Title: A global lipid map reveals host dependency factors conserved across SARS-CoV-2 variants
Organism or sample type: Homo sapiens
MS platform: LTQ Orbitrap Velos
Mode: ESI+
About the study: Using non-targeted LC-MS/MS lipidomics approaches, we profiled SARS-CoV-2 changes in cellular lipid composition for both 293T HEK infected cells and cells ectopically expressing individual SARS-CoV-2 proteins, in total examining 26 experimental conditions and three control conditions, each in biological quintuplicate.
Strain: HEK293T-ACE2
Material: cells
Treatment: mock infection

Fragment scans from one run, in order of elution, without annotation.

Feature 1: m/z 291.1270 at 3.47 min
small (<10%): m/z 185.0460 235.0661
large (>10%): m/z 217.0703 259.1035 273.0815

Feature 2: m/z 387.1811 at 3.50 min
small (<10%): m/z 96.9778 119.0108 265.0555 369.1687
large (>10%): m/z 105.0469 126.9664 262.9961 281.0273

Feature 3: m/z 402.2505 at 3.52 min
small (<10%): m/z 188.1979 267.0888 288.3365 314.6633 317.2110 326.0879 339.2995 365.4300
large (>10%): m/z 266.1650 296.2212 318.1522 320.2300 340.3466 342.7057 344.3052 356.1427 357.1069 366.4093 370.1455 383.4266 384.2791 385.2758

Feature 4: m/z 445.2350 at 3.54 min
large (>10%): m/z 186.0871 220.9444 235.9977 323.9839 333.1016 345.3271 356.2454 359.9176 363.2517 382.1245 383.1725 385.0240 387.2547 389.2483 399.0702 401.0480 413.2885 416.2533 417.2799 427.1624 428.1480 436.8318

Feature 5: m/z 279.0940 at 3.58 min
small (<10%): m/z 108.9509 127.1491 149.0074 181.0956 191.1332 197.2020 201.1316 203.1968 217.1444 219.1951 235.2419 237.2491
large (>10%): m/z 89.0781 133.0880 151.1427 173.0627 177.1420 195.1083 205.0836 233.1737 243.1649 261.2143

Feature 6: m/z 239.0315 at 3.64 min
small (<10%): m/z 89.0406 133.0464 151.0562 222.2480
large (>10%): m/z 88.0227 165.0542 193.1209 221.1738

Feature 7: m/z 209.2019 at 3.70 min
small (<10%): m/z 97.0757 99.0027 123.0982 127.1004 131.0389 150.0409 165.1463
large (>10%): m/z 113.0916 121.1273 135.1124 144.9810 163.0144 167.1349 191.1228

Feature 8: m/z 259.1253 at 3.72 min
small (<10%): m/z 85.1142 113.0078 119.0180 159.1718 165.0458 174.0608 182.1800 183.1601 187.1461 189.2222 205.1782 215.1045 223.1382
large (>10%): m/z 171.2115 173.2164 185.1193 199.0302 201.2424 213.1738 232.1768 241.2098 242.2578

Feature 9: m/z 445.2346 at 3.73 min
small (<10%): m/z 323.2499 361.1101
large (>10%): m/z 207.1674 221.2639 281.1992 333.1487 339.1101 343.1992 351.1592 360.1448 366.2604 369.2542 382.2148 385.2628 387.2787 399.2170 409.1890 417.3423 419.4911 427.1657 428.2855 436.9488

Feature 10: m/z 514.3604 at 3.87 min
large (>10%): m/z 171.1546 496.7895 497.4132

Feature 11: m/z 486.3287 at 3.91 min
small (<10%): m/z 279.1244 468.4814
large (>10%): m/z 103.0434 173.2048 217.1117 235.1041 385.2317 469.3379

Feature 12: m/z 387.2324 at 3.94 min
small (<10%): m/z 178.1238 237.2063 273.0057 276.2250 303.3519 339.6894 341.1881 343.2213 352.2822 355.3279 370.2385
large (>10%): m/z 135.0953 245.1652 263.2014 267.1365 281.1854 298.3701 312.1926 325.3348 329.1967 331.1836 369.2774

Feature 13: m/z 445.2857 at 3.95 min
small (<10%): m/z 360.2453 369.2282 385.2339 428.3144
large (>10%): m/z 281.1281 387.1165 427.1513

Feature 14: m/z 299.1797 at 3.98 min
small (<10%): m/z 139.9861 159.1345 199.0301 211.1452 225.0949 241.2542 257.1233
large (>10%): m/z 217.1284 239.0839 253.1605 263.1522 281.1475 282.1660

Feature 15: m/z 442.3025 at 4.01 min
small (<10%): m/z 103.0270 217.1241 235.0661
large (>10%): m/z 173.0909 341.1695 424.6713 425.3026

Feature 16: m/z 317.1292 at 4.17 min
small (<10%): m/z 105.1404 149.0400 158.9900 171.1786 175.1744 191.1240 195.1659 213.0481 254.0932 261.2355 273.2581 275.3113
large (>10%): m/z 150.0909 151.1148 243.2400 253.2862 256.2160 257.1523 271.2047 281.1749 289.2600 299.2015

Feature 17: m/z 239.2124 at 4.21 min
small (<10%): m/z 88.0742 89.1210 137.1158 177.0883 179.0205
large (>10%): m/z 112.0501 133.0548 157.0793 221.1693

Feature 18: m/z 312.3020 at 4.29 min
small (<10%): m/z 99.0747 121.1045 174.1231 198.2376 204.1801 236.2490 253.1066 254.0028 266.1215 267.0668 270.1505 276.2569 277.2075 280.1895
large (>10%): m/z 88.0929 284.2224 294.1122 295.2079

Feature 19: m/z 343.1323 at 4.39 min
small (<10%): m/z 131.9326 147.0404 209.0523 244.1859 283.2067 286.0881 287.1202 294.9893 297.1693 305.3052 313.2014
large (>10%): m/z 197.1400 211.1600 229.1566 243.1487 260.8987 268.1792 284.9178 298.0907 307.0520 325.2183 326.0311

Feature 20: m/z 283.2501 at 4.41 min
small (<10%): m/z 133.1186 177.2076 185.1216 195.1452 223.1884 225.1663 237.0475 241.0971 251.1808
large (>10%): m/z 248.1693 265.1457 266.2627

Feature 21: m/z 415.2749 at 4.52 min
small (<10%): m/z 119.0388 248.1234 315.2248 374.2649 379.2807 398.1886
large (>10%): m/z 117.0260 355.2575 356.9789 397.3221

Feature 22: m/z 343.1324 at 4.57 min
large (>10%): m/z 132.0244 194.0760 240.2183 325.2426

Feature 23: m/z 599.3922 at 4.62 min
small (<10%): m/z 216.1556 302.1421 459.5429 460.4681 581.2092 591.1052
large (>10%): m/z 184.1424 298.1492 385.2783 467.2133 499.3289

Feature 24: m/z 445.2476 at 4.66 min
large (>10%): m/z 202.9955 221.0244 229.2454 299.1533 303.0996 315.0463 333.2053 343.2628 351.0904 358.1467 382.1674 385.4319 386.1316 387.3548 399.3504 402.9529 404.2082 409.2809 417.3611 426.1455 427.2871 428.3017

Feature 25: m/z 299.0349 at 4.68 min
small (<10%): m/z 72.0498 253.1548 280.2929 282.2507
large (>10%): m/z 100.0329 225.9402 281.2734

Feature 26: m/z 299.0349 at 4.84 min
large (>10%): m/z 100.0759 132.0482 299.0352

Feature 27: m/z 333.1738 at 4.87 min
large (>10%): m/z 185.0142 259.0809 277.1168 315.1686

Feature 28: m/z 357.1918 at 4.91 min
small (<10%): m/z 141.1189 180.1196 215.1917 239.2446 247.2490 255.1722 257.9025 267.7885
large (>10%): m/z 211.2011 229.1030 265.2525 297.2895 301.1944 311.1317 321.1963 339.2761 341.0308

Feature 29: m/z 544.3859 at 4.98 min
small (<10%): m/z 451.1742 483.9333 487.1329 517.9542
large (>10%): m/z 227.1478 483.2100 526.6895 527.4410 533.1329 535.3688

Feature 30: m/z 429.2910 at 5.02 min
small (<10%): m/z 330.3509 369.1854 373.1535 388.0929 412.2911
large (>10%): m/z 117.1098 370.9979 393.3350 411.1346

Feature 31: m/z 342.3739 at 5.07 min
small (<10%): m/z 125.1127 153.1898 202.0148 219.2122 266.2037 267.3033
large (>10%): m/z 211.2622 261.0265 274.2087 281.2571 282.2206 284.2041 297.7148 301.2768 306.3509 307.3029 313.2918 315.2489 324.4002 325.2209 327.2283 333.7886

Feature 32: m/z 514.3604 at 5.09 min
small (<10%): m/z 191.0197 279.1461 495.8081
large (>10%): m/z 201.1197 235.0886 245.1111 385.2194 496.7279 497.3473

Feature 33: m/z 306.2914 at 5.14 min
small (<10%): m/z 175.9813 181.1747 193.1618 244.9396 247.0826 275.0793
large (>10%): m/z 125.1299 137.0412 167.1783 178.9940 180.1649 198.1693 207.1306 218.8140 224.2118 250.1759 252.1055 260.2865 271.1867 278.0235 288.2963 289.3086

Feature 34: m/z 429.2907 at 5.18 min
large (>10%): m/z 117.0473 369.9626 371.1881

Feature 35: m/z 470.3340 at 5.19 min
small (<10%): m/z 102.9809
large (>10%): m/z 201.0942 235.0179 245.0917 341.1281 453.2349

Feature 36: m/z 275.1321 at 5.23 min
small (<10%): m/z 107.1308 111.0417 155.0800 257.2999
large (>10%): m/z 172.9800 201.0565 215.0270 243.1661

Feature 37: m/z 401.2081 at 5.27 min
small (<10%): m/z 179.0391 199.0989 219.2081 243.2603 257.2161 269.2527 275.3182 297.2754 312.2597 355.2980 369.3337 373.2838 384.0473
large (>10%): m/z 301.1432 341.2837 365.4147 383.3443

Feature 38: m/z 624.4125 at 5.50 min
small (<10%): m/z 339.2791
large (>10%): m/z 309.1813 606.4845 607.3763

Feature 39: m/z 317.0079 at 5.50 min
small (<10%): m/z 149.0284
large (>10%): m/z 116.0531 118.0487 148.0254 150.0212

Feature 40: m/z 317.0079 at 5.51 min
small (<10%): m/z 117.1417 149.0246 168.0961 289.2773
large (>10%): m/z 116.0035 118.1028 147.9627 149.9669

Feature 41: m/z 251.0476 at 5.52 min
small (<10%): m/z 125.1599 151.1626 153.0317 162.1434 177.1882 183.0817 191.0602 195.0228 209.2092 223.1810 234.2932
large (>10%): m/z 59.0460 116.9954 123.0601 141.0279 175.1119 181.0175 193.0995 209.9183 215.0650 218.9980 233.1759

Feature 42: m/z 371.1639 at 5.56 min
small (<10%): m/z 110.9843 211.1795 223.1330 238.9034 240.1640 243.2893 266.9747 271.0620
large (>10%): m/z 129.0295 146.9795 159.0233 241.1877 259.1023 265.3021 268.3162 309.2739 315.1362 325.2635 328.9639 353.3703 354.4032

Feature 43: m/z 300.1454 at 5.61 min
small (<10%): m/z 141.1819 172.0774 183.2209 188.1874 200.1006 216.1780 224.1800 237.2915 240.1896 247.2065 258.2582 258.9138 262.0156 264.2449 265.2872
large (>10%): m/z 238.2795 239.3008 243.2684 254.1615 272.1943 282.3057 283.2160

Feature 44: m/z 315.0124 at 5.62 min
small (<10%): m/z 187.1128
large (>10%): m/z 116.0531 148.0255

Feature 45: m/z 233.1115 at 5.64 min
small (<10%): m/z 136.1456 187.2229 189.1732 201.0190 205.0970
large (>10%): m/z 107.0911 151.1434 171.2107 173.1011 174.1754 175.1923 177.1316 206.2451 214.1916 215.2494 217.1939 218.0645

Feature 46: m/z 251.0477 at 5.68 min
small (<10%): m/z 113.0049 155.1150 193.1257 223.1130
large (>10%): m/z 137.1052 181.1728 189.1831 191.1764 215.1732 233.1595

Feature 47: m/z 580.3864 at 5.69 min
small (<10%): m/z 339.3425 518.1488 571.4253
large (>10%): m/z 265.0808 562.5215 563.4016

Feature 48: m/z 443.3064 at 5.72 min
small (<10%): m/z 116.0275 383.2124 402.2031 407.2747 426.2202
large (>10%): m/z 117.0498 384.4460 385.2637 425.3101

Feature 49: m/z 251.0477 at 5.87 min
small (<10%): m/z 87.0555 113.0573 133.1644 137.0329 145.0838 149.0643 159.1676 177.1164 189.2180 191.1997 205.1216 209.1064
large (>10%): m/z 121.1152 135.1187 151.1711 181.1495 194.1194 215.2451 233.2539

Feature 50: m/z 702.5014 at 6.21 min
large (>10%): m/z 227.1723 684.6397 685.5250

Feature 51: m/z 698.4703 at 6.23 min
large (>10%): m/z 227.1127 680.7316 681.4179

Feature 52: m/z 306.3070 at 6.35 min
large (>10%): m/z 91.1070 212.2170 213.2131

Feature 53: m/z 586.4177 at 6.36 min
small (<10%): m/z 133.0843 147.0375 185.2043 190.9839 221.1473 568.2905
large (>10%): m/z 229.1553 235.0602 273.1855 279.0684 429.2119 569.3987

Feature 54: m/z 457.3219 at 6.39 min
small (<10%): m/z 229.2053 357.3439 397.2649 421.3105
large (>10%): m/z 117.1115 398.4668 399.2673 439.2632 440.2814

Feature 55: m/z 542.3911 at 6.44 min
small (<10%): m/z 146.9969 279.0284
large (>10%): m/z 229.1448 235.0334 273.1670 385.1628 525.2721

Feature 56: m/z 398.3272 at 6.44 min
small (<10%): m/z 241.1679 297.2614 380.3551 381.2317
large (>10%): m/z 84.9980 219.2017 237.2104 255.1626 269.1747 283.2658 339.2726

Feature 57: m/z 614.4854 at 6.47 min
small (<10%): m/z 289.1754
large (>10%): m/z 173.0510 227.1544 231.0049 596.8322 597.4480

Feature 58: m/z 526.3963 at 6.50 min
large (>10%): m/z 227.1910 509.3997 510.0223

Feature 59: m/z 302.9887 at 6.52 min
small (<10%): m/z 165.9782 223.1122 224.1161 225.1195 257.2256 285.2200
large (>10%): m/z 302.9890

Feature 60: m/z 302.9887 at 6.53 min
small (<10%): m/z 243.2614 267.1234 275.2039
large (>10%): m/z 223.0663 224.0728 225.1581 257.2788 285.2167

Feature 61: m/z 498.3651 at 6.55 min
small (<10%): m/z 103.0064 279.0351
large (>10%): m/z 229.1113 235.0210 273.1223 341.1088 481.2052

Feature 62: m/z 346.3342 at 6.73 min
small (<10%): m/z 92.9823 98.0922 107.0742 136.0420 149.1813 219.2222 253.2767 329.1786
large (>10%): m/z 121.0085 135.0673 254.2478 272.2752 328.1406

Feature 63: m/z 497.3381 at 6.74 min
small (<10%): m/z 256.1912 286.1167 314.2692 402.9674 439.3646 451.2013 461.1598 469.5238
large (>10%): m/z 426.1944 437.2575 441.2434 479.1674 480.3434
